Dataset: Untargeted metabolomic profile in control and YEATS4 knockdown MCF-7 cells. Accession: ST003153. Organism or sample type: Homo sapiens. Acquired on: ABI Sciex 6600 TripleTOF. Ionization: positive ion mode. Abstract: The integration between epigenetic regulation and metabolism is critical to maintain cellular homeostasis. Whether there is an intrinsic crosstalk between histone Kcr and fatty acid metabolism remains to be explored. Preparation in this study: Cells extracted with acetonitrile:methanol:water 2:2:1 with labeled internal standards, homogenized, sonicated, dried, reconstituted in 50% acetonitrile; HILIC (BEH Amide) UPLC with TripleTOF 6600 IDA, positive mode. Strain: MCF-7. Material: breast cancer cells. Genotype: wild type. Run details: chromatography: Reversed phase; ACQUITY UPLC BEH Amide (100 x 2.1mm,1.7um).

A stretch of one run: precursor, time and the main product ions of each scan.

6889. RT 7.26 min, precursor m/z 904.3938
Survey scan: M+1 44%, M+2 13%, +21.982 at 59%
79.890; 7 | 175.810; 3 | 186.085; 3 | 204.094; 14 | 215.986; 3 | 230.122; 3 | 248.129; 74 | 274.098; 7 | 292.112; 17 | 366.171; 7 | 415.169; 3 | 433.207; 21 | 439.330; 3 | 451.216; 100 | 454.167; 7 | 595.284; 7 | 613.276; 23 | 644.060; 10 | 651.838; 7 | 657.267; 38 | 847.472; 58 | 904.389; 59

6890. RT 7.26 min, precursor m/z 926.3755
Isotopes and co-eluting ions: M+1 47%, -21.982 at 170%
131.161; 4 | 157.826; 2 | 190.835; 2 | 196.784; 2 | 204.084; 2 | 209.183; 2 | 248.146; 2 | 253.280; 2 | 275.316; 2 | 303.980; 2 | 316.080; 2 | 318.802; 2 | 366.153; 2 | 410.239; 2 | 433.207; 4 | 451.216; 12 | 613.262; 4 | 635.260; 8 | 657.260; 6 | 904.415; 4 | 904.529; 4 | 926.372; 100

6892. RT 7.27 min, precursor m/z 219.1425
54.993; 10 | 70.067; 10 | 78.060; 10 | 81.072; 10 | 82.067; 19 | 84.082; 100 | 85.028; 10 | 88.023; 10 | 93.051; 10 | 95.069; 10 | 98.979; 19 | 100.932; 10 | 102.093; 10 | 110.052; 10 | 120.010; 10 | 127.094; 10 | 130.090; 19 | 131.068; 10 | 132.055; 10 | 136.941; 19 | 138.058; 10 | 146.103; 10

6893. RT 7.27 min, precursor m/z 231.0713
55.021; 33 | 55.989; 33 | 57.033; 33 | 62.885; 33 | 67.058; 33 | 70.069; 100 | 76.043; 33 | 84.048; 67 | 85.020; 33 | 88.899; 33 | 97.034; 67 | 98.990; 100 | 103.037; 33 | 109.142; 33 | 116.070; 67 | 124.901; 33 | 147.010; 33 | 148.065; 29 | 152.940; 29 | 153.059; 29 | 169.039; 33 | 215.101; 33

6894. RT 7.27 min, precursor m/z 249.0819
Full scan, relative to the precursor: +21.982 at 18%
43.019; 8 | 44.049; 4 | 46.031; 4 | 56.048; 11 | 70.030; 44 | 72.082; 19 | 73.084; 19 | 74.027; 15 | 84.082; 8 | 88.042; 100 | 97.042; 8 | 98.031; 8 | 110.076; 8 | 116.038; 15 | 124.048; 8 | 126.024; 8 | 134.047; 15 | 143.053; 8 | 150.028; 11 | 168.030; 11 | 171.048; 11 | 189.061; 8

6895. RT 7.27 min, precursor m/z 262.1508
60.082; 11 | 70.071; 6 | 71.075; 8 | 84.083; 100 | 85.028; 6 | 86.096; 68 | 96.045; 3 | 98.989; 11 | 99.992; 3 | 101.117; 3 | 101.909; 3 | 102.971; 6 | 129.112; 6 | 130.096; 6 | 134.099; 6 | 142.036; 6 | 158.960; 8 | 166.072; 6 | 166.961; 8 | 184.973; 100 | 202.977; 8 | 244.052; 6

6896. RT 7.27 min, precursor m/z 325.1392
41.040; 5 | 69.035; 3 | 72.083; 36 | 76.041; 3 | 84.086; 5 | 86.095; 3 | 95.029; 3 | 96.030; 3 | 97.030; 97 | 98.036; 6 | 110.075; 22 | 112.053; 100 | 113.058; 62 | 124.045; 3 | 130.056; 5 | 133.127; 3 | 156.083; 23 | 163.050; 3 | 170.060; 27 | 184.969; 3 | 219.130; 3

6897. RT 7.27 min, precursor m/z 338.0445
69.015; 33 | 70.067; 67 | 72.082; 33 | 73.030; 33 | 78.987; 33 | 97.035; 100 | 108.043; 33 | 109.048; 33 | 110.075; 67 | 112.056; 67 | 113.055; 100 | 116.076; 67 | 121.013; 33 | 123.067; 67 | 126.074; 67 | 126.994; 33 | 133.069; 33 | 136.051; 33 | 136.982; 33 | 138.063; 33 | 145.011; 67 | 204.036; 67

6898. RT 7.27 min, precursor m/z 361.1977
61.991; 25 | 70.064; 50 | 72.082; 50 | 84.044; 50 | 111.969; 25 | 115.080; 25 | 116.073; 25 | 120.140; 25 | 123.058; 75 | 128.003; 25 | 129.935; 25 | 130.055; 50 | 131.833; 25 | 132.897; 50 | 134.045; 25 | 136.069; 50 | 139.960; 25 | 152.033; 25 | 172.119; 50 | 175.123; 50 | 198.949; 100 | 296.096; 75

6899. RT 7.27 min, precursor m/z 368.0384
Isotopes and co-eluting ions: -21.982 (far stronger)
72.082; 100 | 88.951; 33 | 110.050; 33 | 111.925; 33 | 112.055; 33 | 133.139; 33 | 134.039; 33 | 136.080; 33 | 142.959; 67 | 145.101; 33 | 151.119; 33 | 152.867; 33 | 156.020; 100 | 160.037; 33 | 165.902; 33 | 170.093; 33 | 171.077; 33 | 181.056; 33 | 187.110; 33 | 198.955; 33 | 256.995; 67 | 285.902; 67

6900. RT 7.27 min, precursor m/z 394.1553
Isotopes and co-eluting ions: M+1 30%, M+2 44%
68.934; 20 | 70.066; 20 | 74.009; 20 | 75.069; 20 | 81.039; 20 | 88.042; 40 | 98.987; 20 | 107.956; 20 | 112.922; 20 | 113.931; 20 | 116.038; 40 | 130.048; 40 | 132.071; 20 | 134.052; 100 | 136.065; 20 | 136.895; 20 | 147.083; 40 | 157.122; 20 | 161.008; 20 | 165.059; 20 | 274.165; 60 | 394.155; 60

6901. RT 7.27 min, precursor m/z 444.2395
70.066; 60 | 97.031; 40 | 112.052; 40 | 129.106; 40 | 130.069; 40 | 135.036; 40 | 144.073; 40 | 147.119; 40 | 152.062; 80 | 153.102; 20 | 169.822; 20 | 173.131; 20 | 181.104; 20 | 183.103; 20 | 184.085; 20 | 218.156; 40 | 288.990; 40 | 382.182; 40 | 399.213; 40 | 426.253; 40 | 427.211; 60 | 444.236; 100

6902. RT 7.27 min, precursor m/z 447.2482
57.070; 29 | 70.068; 29 | 84.082; 29 | 85.102; 43 | 103.117; 29 | 112.052; 72 | 116.076; 14 | 126.035; 14 | 129.114; 14 | 149.024; 14 | 152.059; 14 | 156.002; 14 | 157.055; 14 | 157.874; 14 | 158.095; 14 | 167.086; 14 | 170.064; 29 | 179.195; 14 | 181.102; 29 | 183.144; 14 | 332.171; 29 | 447.248; 100

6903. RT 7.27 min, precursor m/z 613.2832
70.070; 10 | 152.862; 10 | 169.021; 10 | 177.045; 10 | 179.054; 20 | 186.085; 10 | 204.142; 10 | 206.157; 10 | 231.057; 20 | 245.068; 20 | 248.131; 39 | 308.106; 20 | 355.091; 100 | 366.155; 20 | 409.087; 29 | 418.058; 20 | 421.101; 20 | 466.123; 20 | 484.128; 49 | 538.146; 49 | 552.821; 20 | 595.178; 20

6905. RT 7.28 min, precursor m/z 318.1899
46.067; 33 | 51.927; 33 | 55.020; 33 | 70.070; 33 | 71.060; 33 | 73.034; 33 | 76.011; 33 | 81.053; 33 | 95.063; 33 | 111.038; 33 | 114.062; 33 | 115.092; 67 | 116.076; 100 | 129.106; 33 | 133.059; 33 | 146.875; 33 | 158.061; 33 | 168.167; 33 | 203.168; 67 | 273.166; 100 | 301.164; 67 | 318.190; 100

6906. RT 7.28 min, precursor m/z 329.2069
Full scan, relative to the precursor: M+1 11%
60.058; 11 | 70.067; 100 | 98.985; 26 | 100.053; 6 | 112.092; 9 | 113.073; 6 | 114.105; 18 | 115.088; 7 | 116.076; 20 | 127.088; 50 | 130.101; 11 | 140.083; 12 | 152.090; 7 | 155.084; 20 | 158.096; 22 | 175.124; 73 | 215.121; 28 | 255.153; 21 | 272.184; 7 | 293.184; 7 | 312.180; 14 | 329.209; 51

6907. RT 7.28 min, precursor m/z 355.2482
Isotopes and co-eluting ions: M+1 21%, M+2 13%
51.023; 4 | 60.048; 4 | 70.064; 4 | 72.087; 4 | 78.904; 4 | 84.086; 100 | 88.079; 4 | 98.986; 9 | 114.107; 9 | 116.074; 9 | 118.027; 4 | 124.008; 4 | 127.089; 17 | 130.103; 4 | 146.921; 4 | 148.065; 4 | 155.091; 4 | 175.121; 13 | 186.051; 9 | 204.038; 17 | 215.121; 9 | 329.199; 17

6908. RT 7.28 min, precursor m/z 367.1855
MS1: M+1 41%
44.048; 33 | 56.047; 33 | 65.010; 33 | 70.053; 33 | 84.086; 67 | 102.055; 33 | 124.058; 33 | 128.080; 67 | 130.055; 33 | 132.055; 33 | 136.070; 33 | 141.108; 67 | 145.102; 67 | 152.064; 33 | 162.027; 67 | 168.017; 67 | 170.088; 100 | 176.156; 67 | 181.992; 67 | 187.116; 67 | 190.088; 67 | 205.130; 67

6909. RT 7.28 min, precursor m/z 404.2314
70.069; 40 | 84.083; 40 | 98.032; 40 | 101.063; 20 | 102.056; 40 | 112.056; 40 | 121.896; 20 | 123.063; 20 | 129.106; 100 | 130.095; 40 | 136.069; 20 | 136.934; 40 | 147.121; 40 | 176.158; 20 | 184.076; 20 | 185.798; 20 | 212.114; 40 | 230.127; 40 | 240.106; 60 | 304.750; 40 | 386.215; 80 | 387.208; 60

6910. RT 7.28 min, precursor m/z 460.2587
66.994; 33 | 70.068; 100 | 72.083; 67 | 84.080; 67 | 129.108; 67 | 147.117; 33 | 153.872; 33 | 159.073; 33 | 170.069; 33 | 184.119; 33 | 197.110; 33 | 201.810; 33 | 258.163; 33 | 286.768; 33 | 287.983; 67 | 312.105; 33 | 313.233; 33 | 324.985; 33 | 326.715; 33 | 328.113; 33 | 330.163; 33 | 334.902; 33

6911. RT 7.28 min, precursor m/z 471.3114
72.082; 100 | 84.050; 11 | 86.098; 33 | 126.057; 22 | 130.052; 11 | 136.066; 11 | 137.987; 11 | 143.034; 11 | 155.087; 11 | 156.960; 11 | 170.060; 22 | 197.130; 22 | 208.065; 44 | 225.097; 44 | 238.078; 22 | 273.119; 55 | 291.135; 33 | 325.233; 33 | 372.250; 22 | 435.146; 22 | 453.182; 22 | 469.695; 22

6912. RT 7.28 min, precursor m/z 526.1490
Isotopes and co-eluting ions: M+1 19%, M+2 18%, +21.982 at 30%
72.080; 33 | 96.955; 33 | 121.831; 33 | 135.851; 33 | 136.062; 33 | 152.040; 33 | 177.017; 33 | 192.019; 33 | 199.072; 33 | 204.030; 33 | 205.019; 33 | 211.027; 67 | 219.045; 67 | 231.055; 67 | 235.037; 67 | 305.040; 100 | 380.070; 100 | 397.090; 67 | 406.088; 67 | 451.126; 67 | 471.335; 67 | 509.122; 67

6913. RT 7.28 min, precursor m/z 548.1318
43.954; 50 | 70.064; 100 | 71.081; 50 | 74.062; 50 | 112.050; 50 | 136.059; 50 | 148.048; 50 | 152.052; 50 | 179.054; 50 | 184.081; 50 | 240.999; 50 | 243.054; 50 | 246.959; 50 | 255.048; 100 | 256.099; 50 | 260.082; 50 | 293.100; 50 | 305.037; 50 | 306.121; 50 | 328.875; 100 | 419.079; 100 | 448.108; 100

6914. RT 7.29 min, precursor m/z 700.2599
48.906; 16 | 59.034; 16 | 94.956; 16 | 110.860; 16 | 131.060; 16 | 136.070; 16 | 196.891; 16 | 219.116; 16 | 229.134; 32 | 323.805; 16 | 362.058; 16 | 372.193; 32 | 375.378; 16 | 376.773; 16 | 385.840; 16 | 396.936; 16 | 397.174; 16 | 403.027; 16 | 403.159; 32 | 408.254; 16 | 548.284; 32 | 700.269; 100

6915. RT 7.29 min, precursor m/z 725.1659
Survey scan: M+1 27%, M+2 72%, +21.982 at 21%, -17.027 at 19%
70.067; 12 | 86.102; 12 | 141.813; 12 | 171.081; 12 | 184.079; 100 | 188.943; 12 | 197.126; 12 | 230.116; 12 | 233.142; 12 | 269.840; 12 | 316.335; 12 | 319.066; 12 | 362.042; 12 | 378.086; 12 | 386.061; 38 | 386.848; 12 | 402.040; 25 | 424.010; 12 | 513.062; 38 | 525.246; 25 | 700.224; 25 | 700.414; 25

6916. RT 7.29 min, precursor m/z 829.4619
70.068; 100 | 136.080; 100 | 184.083; 100 | 191.986; 50 | 202.927; 50 | 213.270; 50 | 242.118; 50 | 265.163; 50 | 274.242; 50 | 291.037; 50 | 313.141; 50 | 323.320; 50 | 350.187; 50 | 355.358; 50 | 386.058; 50 | 398.912; 50 | 417.004; 50 | 429.229; 50 | 430.065; 100 | 466.952; 50 | 471.424; 50 | 725.101; 100

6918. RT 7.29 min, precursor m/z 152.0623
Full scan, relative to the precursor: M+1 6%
43.030; 10 | 55.030; 31 | 60.017; 9 | 61.076; 9 | 63.918; 9 | 65.041; 10 | 66.944; 9 | 74.974; 9 | 77.041; 10 | 79.060; 20 | 82.040; 31 | 106.072; 41 | 107.077; 51 | 109.046; 10 | 110.036; 51 | 114.854; 10 | 116.062; 10 | 116.890; 10 | 134.065; 20 | 135.033; 100 | 137.914; 10 | 144.055; 10

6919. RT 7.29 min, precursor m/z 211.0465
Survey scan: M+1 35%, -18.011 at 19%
47.052; 50 | 60.047; 50 | 63.027; 50 | 79.032; 50 | 82.066; 50 | 91.057; 50 | 95.063; 100 | 96.084; 100 | 107.077; 50 | 108.049; 100 | 110.042; 50 | 113.125; 50 | 136.036; 50 | 138.058; 50 | 138.878; 43 | 141.165; 43 | 148.066; 50 | 152.045; 50 | 165.110; 50 | 177.886; 50 | 193.101; 50 | 194.079; 100

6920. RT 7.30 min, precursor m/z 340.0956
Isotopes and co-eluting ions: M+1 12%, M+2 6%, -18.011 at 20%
44.051; 6 | 72.082; 5 | 76.043; 10 | 84.047; 50 | 85.042; 24 | 99.059; 9 | 112.053; 5 | 113.040; 12 | 123.059; 9 | 130.055; 28 | 131.049; 100 | 136.064; 5 | 136.936; 8 | 145.063; 11 | 153.069; 8 | 155.086; 28 | 181.064; 40 | 182.075; 8 | 193.037; 18 | 199.078; 30 | 211.047; 7 | 256.101; 12

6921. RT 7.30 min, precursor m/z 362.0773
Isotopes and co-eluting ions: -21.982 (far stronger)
84.047; 32 | 85.041; 32 | 86.096; 32 | 129.104; 32 | 130.050; 48 | 131.047; 100 | 136.065; 32 | 136.939; 32 | 147.078; 32 | 152.036; 32 | 155.086; 80 | 166.079; 32 | 167.046; 32 | 177.077; 32 | 181.064; 64 | 193.035; 48 | 195.075; 64 | 199.116; 32 | 217.894; 32 | 221.057; 64 | 278.079; 48 | 296.093; 48

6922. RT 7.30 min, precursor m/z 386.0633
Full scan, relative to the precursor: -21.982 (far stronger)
46.027; 5 | 70.069; 5 | 110.075; 5 | 112.056; 5 | 119.013; 35 | 120.970; 39 | 126.860; 2 | 127.037; 2 | 134.029; 9 | 135.030; 2 | 136.064; 5 | 139.044; 2 | 144.070; 2 | 152.062; 5 | 174.046; 100 | 188.094; 2 | 189.142; 2 | 195.081; 2 | 203.763; 5 | 206.109; 5 | 235.013; 7 | 306.099; 7

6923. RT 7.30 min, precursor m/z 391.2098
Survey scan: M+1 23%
57.070; 15 | 60.048; 7 | 65.041; 7 | 70.068; 7 | 71.086; 7 | 101.073; 15 | 130.063; 15 | 133.064; 7 | 134.047; 7 | 149.029; 100 | 152.085; 7 | 167.037; 7 | 174.044; 29 | 199.125; 15 | 205.144; 15 | 227.122; 42 | 241.097; 15 | 244.144; 22 | 259.113; 15 | 262.160; 68 | 287.149; 22 | 391.205; 72

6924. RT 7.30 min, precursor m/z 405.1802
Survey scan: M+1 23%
53.053; 25 | 69.038; 25 | 71.070; 25 | 83.064; 25 | 84.048; 25 | 97.028; 50 | 102.059; 25 | 129.071; 100 | 130.108; 50 | 147.080; 25 | 148.068; 50 | 175.123; 25 | 193.074; 25 | 195.093; 25 | 203.063; 25 | 212.110; 25 | 213.122; 25 | 227.132; 25 | 231.130; 25 | 240.123; 25 | 241.097; 50 | 256.068; 25

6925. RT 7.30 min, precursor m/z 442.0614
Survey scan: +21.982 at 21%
47.956; 2 | 70.069; 2 | 97.030; 18 | 129.103; 2 | 130.053; 2 | 135.036; 4 | 136.069; 2 | 152.059; 100 | 156.079; 2 | 169.072; 2 | 225.097; 2 | 226.077; 2 | 230.050; 4 | 239.118; 2 | 244.162; 2 | 248.075; 2 | 257.096; 2 | 262.144; 2 | 274.114; 2 | 292.126; 6 | 295.098; 4 | 310.120; 2

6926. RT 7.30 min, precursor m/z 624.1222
97.037; 7 | 138.908; 3 | 152.060; 100 | 193.815; 3 | 221.092; 7 | 244.171; 3 | 274.093; 3 | 295.112; 7 | 301.157; 3 | 362.023; 3 | 364.085; 67 | 369.127; 3 | 402.034; 3 | 412.042; 3 | 443.159; 3 | 469.256; 3 | 495.162; 3 | 520.127; 3 | 521.102; 3 | 546.042; 3 | 548.856; 3 | 584.104; 3

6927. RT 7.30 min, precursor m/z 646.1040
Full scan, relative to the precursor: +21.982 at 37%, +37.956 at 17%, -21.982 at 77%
45.058; 4 | 75.886; 4 | 112.052; 4 | 120.968; 8 | 139.054; 4 | 152.064; 13 | 160.204; 4 | 167.031; 4 | 173.116; 4 | 174.042; 13 | 183.778; 4 | 193.793; 4 | 204.094; 8 | 213.141; 8 | 220.923; 8 | 235.007; 8 | 237.010; 4 | 281.181; 4 | 364.082; 21 | 386.063; 100 | 466.026; 8 | 484.005; 8

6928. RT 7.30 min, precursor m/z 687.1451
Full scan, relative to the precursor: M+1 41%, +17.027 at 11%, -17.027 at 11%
62.929; 7 | 112.053; 14 | 116.848; 7 | 152.064; 56 | 207.862; 7 | 211.157; 7 | 219.143; 14 | 258.154; 7 | 281.056; 7 | 296.955; 7 | 324.068; 21 | 328.172; 14 | 364.079; 100 | 386.061; 28 | 432.096; 14 | 450.040; 14 | 451.045; 21 | 564.066; 14 | 565.088; 21 | 571.830; 14 | 646.327; 14 | 687.136; 14

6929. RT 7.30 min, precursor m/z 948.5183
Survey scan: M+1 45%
75.046; 1 | 152.069; 1 | 170.842; 1 | 193.940; 1 | 284.336; 1 | 308.140; 1 | 335.947; 1 | 364.087; 2 | 371.190; 1 | 414.228; 1 | 504.427; 1 | 557.264; 1 | 564.093; 1 | 565.101; 1 | 566.074; 2 | 590.517; 1 | 644.695; 1 | 687.099; 1 | 687.349; 1 | 702.032; 1 | 871.475; 2 | 948.518; 100

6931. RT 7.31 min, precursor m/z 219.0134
65.044; 20 | 71.060; 20 | 83.050; 40 | 84.084; 100 | 85.030; 20 | 88.012; 20 | 98.978; 40 | 102.055; 20 | 110.048; 20 | 118.926; 20 | 120.072; 20 | 121.040; 60 | 130.060; 20 | 131.058; 20 | 136.942; 40 | 138.061; 17 | 147.972; 20 | 156.076; 20 | 161.173; 20 | 173.081; 20 | 176.151; 20 | 213.751; 20

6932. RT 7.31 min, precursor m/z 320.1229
68.043; 25 | 70.067; 100 | 83.059; 25 | 84.047; 100 | 85.026; 25 | 87.021; 25 | 88.046; 25 | 98.978; 50 | 102.065; 50 | 111.075; 25 | 117.924; 25 | 118.929; 25 | 121.032; 25 | 127.061; 50 | 130.056; 50 | 145.965; 75 | 148.065; 75 | 173.057; 50 | 177.955; 75 | 189.020; 50 | 191.965; 50 | 217.988; 50

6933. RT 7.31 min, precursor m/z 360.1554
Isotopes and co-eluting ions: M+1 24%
55.057; 2 | 62.980; 2 | 70.068; 100 | 70.917; 2 | 71.069; 2 | 78.986; 2 | 81.035; 2 | 81.921; 2 | 85.032; 5 | 95.964; 2 | 99.056; 2 | 102.059; 2 | 109.033; 7 | 110.070; 2 | 110.841; 2 | 134.052; 5 | 136.067; 5 | 199.114; 39 | 227.107; 17 | 245.083; 22 | 246.169; 5 | 263.098; 5

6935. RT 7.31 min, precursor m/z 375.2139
84.083; 2 | 97.030; 5 | 110.038; 2 | 116.068; 2 | 130.092; 2 | 135.033; 7 | 152.062; 100 | 158.095; 2 | 203.158; 2 | 215.123; 2 | 313.231; 2 | 330.197; 2 | 357.220; 2 | 358.183; 2

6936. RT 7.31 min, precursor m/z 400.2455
70.069; 12 | 88.040; 12 | 97.031; 23 | 98.038; 12 | 102.062; 17 | 106.054; 12 | 126.058; 12 | 127.091; 12 | 136.072; 17 | 137.069; 29 | 155.084; 12 | 163.045; 12 | 187.114; 12 | 196.960; 23 | 250.107; 29 | 251.108; 33 | 279.175; 12 | 294.179; 17 | 298.985; 12 | 311.195; 12 | 329.209; 23 | 400.244; 100

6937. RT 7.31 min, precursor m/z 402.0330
58.064; 25 | 81.921; 25 | 106.050; 25 | 110.073; 25 | 111.020; 25 | 112.056; 75 | 122.958; 25 | 124.127; 25 | 125.931; 25 | 128.919; 50 | 129.104; 50 | 130.100; 25 | 136.064; 50 | 136.939; 25 | 137.067; 50 | 142.034; 50 | 144.078; 25 | 179.063; 25 | 251.104; 50 | 269.979; 50 | 287.990; 100 | 400.249; 50

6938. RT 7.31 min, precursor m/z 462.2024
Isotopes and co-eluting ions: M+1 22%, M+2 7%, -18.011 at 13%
44.050; 27 | 110.073; 27 | 129.068; 27 | 134.052; 54 | 148.065; 27 | 167.091; 27 | 195.075; 27 | 205.091; 76 | 212.118; 27 | 230.127; 27 | 240.105; 68 | 241.084; 54 | 258.112; 41 | 287.995; 100 | 311.143; 41 | 312.147; 27 | 329.160; 27 | 341.038; 77 | 363.136; 27 | 402.026; 41 | 429.104; 27 | 444.195; 68

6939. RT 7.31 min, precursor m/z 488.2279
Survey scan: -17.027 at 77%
70.067; 40 | 84.065; 20 | 112.061; 20 | 129.081; 20 | 142.160; 20 | 197.110; 20 | 199.078; 40 | 205.081; 20 | 206.103; 20 | 213.085; 20 | 221.069; 20 | 230.118; 20 | 231.051; 20 | 234.249; 20 | 238.933; 20 | 240.110; 40 | 244.180; 20 | 245.136; 20 | 347.188; 81 | 373.202; 81 | 470.195; 61 | 488.234; 100

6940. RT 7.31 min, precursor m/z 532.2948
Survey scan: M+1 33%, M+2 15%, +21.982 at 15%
85.997; 7 | 86.099; 14 | 129.109; 14 | 136.064; 7 | 143.016; 14 | 144.083; 7 | 146.848; 7 | 152.064; 7 | 161.038; 7 | 170.051; 7 | 182.077; 7 | 184.078; 14 | 185.089; 7 | 188.071; 7 | 239.153; 14 | 240.147; 14 | 257.166; 21 | 404.184; 21 | 452.121; 14 | 488.228; 14 | 515.267; 14 | 532.287; 100

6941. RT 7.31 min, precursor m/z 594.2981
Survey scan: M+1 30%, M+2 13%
68.948; 20 | 86.096; 20 | 104.913; 20 | 125.014; 20 | 126.058; 20 | 136.080; 20 | 173.046; 20 | 194.981; 20 | 202.065; 20 | 257.166; 20 | 276.180; 20 | 288.076; 40 | 298.368; 20 | 328.190; 20 | 374.183; 20 | 391.208; 100 | 436.395; 20 | 438.088; 20 | 463.560; 20 | 479.267; 100 | 501.861; 20 | 532.300; 60

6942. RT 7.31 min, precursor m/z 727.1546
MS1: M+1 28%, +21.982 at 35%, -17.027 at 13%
104.908; 2 | 126.024; 2 | 135.025; 2 | 152.060; 29 | 184.037; 2 | 241.838; 2 | 306.074; 2 | 358.183; 2 | 362.946; 2 | 364.079; 100 | 386.050; 2 | 403.261; 2 | 423.241; 2 | 424.960; 2 | 433.889; 2 | 448.054; 2 | 521.911; 2 | 529.208; 2 | 573.249; 2 | 577.280; 2 | 594.301; 8 | 727.150; 8

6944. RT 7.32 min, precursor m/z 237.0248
65.041; 13 | 70.064; 6 | 71.070; 6 | 72.086; 13 | 73.081; 6 | 84.082; 6 | 85.030; 6 | 89.869; 6 | 93.034; 13 | 98.065; 6 | 103.137; 13 | 107.068; 6 | 108.046; 13 | 109.092; 6 | 111.047; 19 | 116.073; 6 | 121.029; 19 | 125.074; 100 | 130.060; 6 | 135.085; 6 | 139.049; 6 | 153.983; 6

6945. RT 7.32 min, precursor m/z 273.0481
43.019; 40 | 54.000; 20 | 55.056; 40 | 63.091; 20 | 65.041; 40 | 67.043; 20 | 69.035; 40 | 70.067; 100 | 71.069; 40 | 75.028; 20 | 83.051; 40 | 84.041; 20 | 93.041; 40 | 97.033; 60 | 98.990; 40 | 108.051; 20 | 111.048; 40 | 116.071; 40 | 121.032; 80 | 139.042; 60 | 176.128; 40 | 219.010; 40

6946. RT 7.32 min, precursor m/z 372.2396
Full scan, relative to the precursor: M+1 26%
46.067; 33 | 58.995; 16 | 70.067; 33 | 71.093; 16 | 83.050; 16 | 84.087; 66 | 93.036; 33 | 97.033; 16 | 101.054; 16 | 108.033; 16 | 112.049; 16 | 123.063; 33 | 124.059; 16 | 128.852; 16 | 129.103; 100 | 130.053; 16 | 136.066; 33 | 136.886; 16 | 137.059; 33 | 163.047; 33 | 209.142; 33 | 244.138; 82

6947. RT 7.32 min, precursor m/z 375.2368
46.068; 8 | 60.084; 16 | 70.070; 8 | 84.082; 16 | 99.097; 8 | 100.042; 8 | 112.027; 8 | 115.085; 8 | 116.074; 16 | 123.058; 8 | 129.103; 8 | 130.088; 16 | 131.034; 8 | 141.061; 8 | 142.041; 8 | 149.070; 8 | 158.093; 8 | 159.077; 8 | 189.161; 25 | 203.164; 16 | 330.151; 16 | 375.236; 100

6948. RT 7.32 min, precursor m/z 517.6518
70.088; 11 | 72.078; 22 | 122.058; 11 | 125.992; 11 | 129.111; 11 | 136.066; 100 | 137.066; 34 | 157.951; 22 | 170.062; 45 | 175.117; 11 | 176.037; 11 | 225.961; 11 | 235.802; 11 | 249.901; 11 | 252.069; 11 | 256.889; 11 | 304.120; 22 | 348.081; 63 | 349.089; 56 | 375.236; 22 | 428.051; 22 | 505.160; 22

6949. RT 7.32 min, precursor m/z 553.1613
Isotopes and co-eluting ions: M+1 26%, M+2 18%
99.059; 34 | 112.050; 34 | 170.044; 17 | 177.034; 34 | 180.010; 17 | 186.083; 17 | 211.033; 34 | 235.035; 52 | 258.069; 34 | 277.068; 34 | 305.037; 86 | 311.036; 34 | 355.096; 34 | 380.065; 69 | 437.185; 34 | 453.149; 34 | 455.102; 100 | 461.109; 34 | 463.484; 34 | 478.124; 34 | 530.677; 34 | 536.137; 34

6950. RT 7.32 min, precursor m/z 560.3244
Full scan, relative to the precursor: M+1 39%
70.070; 50 | 90.937; 50 | 116.893; 50 | 129.109; 100 | 131.859; 50 | 136.067; 50 | 147.102; 50 | 150.021; 50 | 167.790; 50 | 190.197; 50 | 197.171; 50 | 200.152; 50 | 214.137; 50 | 216.137; 50 | 230.882; 50 | 232.943; 50 | 240.136; 50 | 257.164; 50 | 258.121; 50 | 276.180; 50 | 285.178; 100 | 418.251; 100

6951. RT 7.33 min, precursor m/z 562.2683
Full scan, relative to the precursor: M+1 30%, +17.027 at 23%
72.078; 33 | 87.961; 33 | 90.951; 67 | 112.879; 33 | 129.101; 33 | 134.061; 33 | 149.034; 33 | 156.043; 33 | 216.775; 67 | 224.070; 33 | 227.111; 33 | 228.182; 33 | 241.873; 33 | 243.116; 33 | 253.233; 33 | 255.117; 33 | 258.075; 33 | 260.173; 33 | 265.135; 33 | 267.155; 33 | 518.289; 67 | 560.308; 100

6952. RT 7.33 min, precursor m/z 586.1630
55.966; 12 | 152.059; 100 | 177.042; 12 | 178.075; 12 | 201.826; 12 | 219.807; 12 | 223.053; 12 | 231.049; 12 | 233.052; 12 | 239.190; 12 | 256.005; 12 | 269.940; 12 | 281.354; 12 | 306.040; 12 | 324.858; 12 | 325.028; 12 | 364.090; 36 | 382.095; 24 | 457.140; 24 | 472.019; 24 | 511.138; 24 | 562.255; 24

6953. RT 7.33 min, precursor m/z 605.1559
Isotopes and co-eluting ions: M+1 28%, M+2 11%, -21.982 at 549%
72.082; 4 | 152.050; 2 | 156.083; 4 | 161.929; 2 | 166.799; 2 | 182.115; 2 | 233.009; 2 | 236.020; 2 | 258.064; 2 | 262.276; 2 | 266.088; 4 | 280.263; 2 | 286.990; 2 | 332.053; 4 | 344.040; 4 | 401.071; 4 | 476.101; 28 | 543.107; 7 | 586.287; 4 | 587.148; 11 | 588.129; 4 | 605.152; 100

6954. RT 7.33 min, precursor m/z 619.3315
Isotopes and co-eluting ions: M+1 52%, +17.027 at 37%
44.967; 4 | 70.066; 9 | 152.060; 4 | 156.046; 9 | 169.892; 4 | 184.200; 4 | 222.776; 4 | 243.155; 4 | 287.228; 4 | 288.093; 4 | 330.094; 4 | 332.056; 4 | 335.694; 4 | 339.159; 4 | 362.060; 4 | 389.836; 4 | 391.203; 13 | 476.116; 13 | 484.252; 13 | 605.156; 25 | 617.449; 9 | 619.329; 100

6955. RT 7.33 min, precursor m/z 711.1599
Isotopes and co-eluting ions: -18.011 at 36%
70.063; 15 | 136.069; 31 | 152.060; 31 | 164.077; 15 | 169.103; 15 | 189.061; 15 | 277.765; 15 | 299.017; 15 | 346.060; 31 | 347.662; 15 | 348.084; 100 | 364.080; 89 | 385.937; 15 | 409.949; 15 | 413.213; 15 | 421.880; 15 | 451.034; 15 | 452.686; 15 | 456.906; 15 | 480.755; 15 | 536.238; 15 | 619.336; 46

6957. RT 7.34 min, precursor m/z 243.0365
44.009; 50 | 54.905; 50 | 71.077; 50 | 81.035; 50 | 84.084; 50 | 85.045; 50 | 98.989; 100 | 100.973; 50 | 103.952; 50 | 107.071; 50 | 109.035; 50 | 109.845; 50 | 110.078; 100 | 135.084; 50 | 138.060; 50 | 141.030; 50 | 151.057; 50 | 152.112; 50 | 156.051; 50 | 158.098; 50 | 161.090; 50 | 167.002; 50

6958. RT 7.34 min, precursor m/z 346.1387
42.913; 7 | 70.066; 74 | 94.993; 7 | 97.033; 7 | 98.985; 94 | 112.044; 7 | 115.088; 21 | 119.013; 21 | 120.972; 35 | 133.063; 7 | 134.035; 100 | 136.070; 14 | 137.071; 14 | 139.041; 14 | 142.935; 7 | 158.098; 14 | 167.088; 7 | 175.002; 14 | 231.081; 14 | 235.011; 14 | 248.115; 14 | 266.081; 14
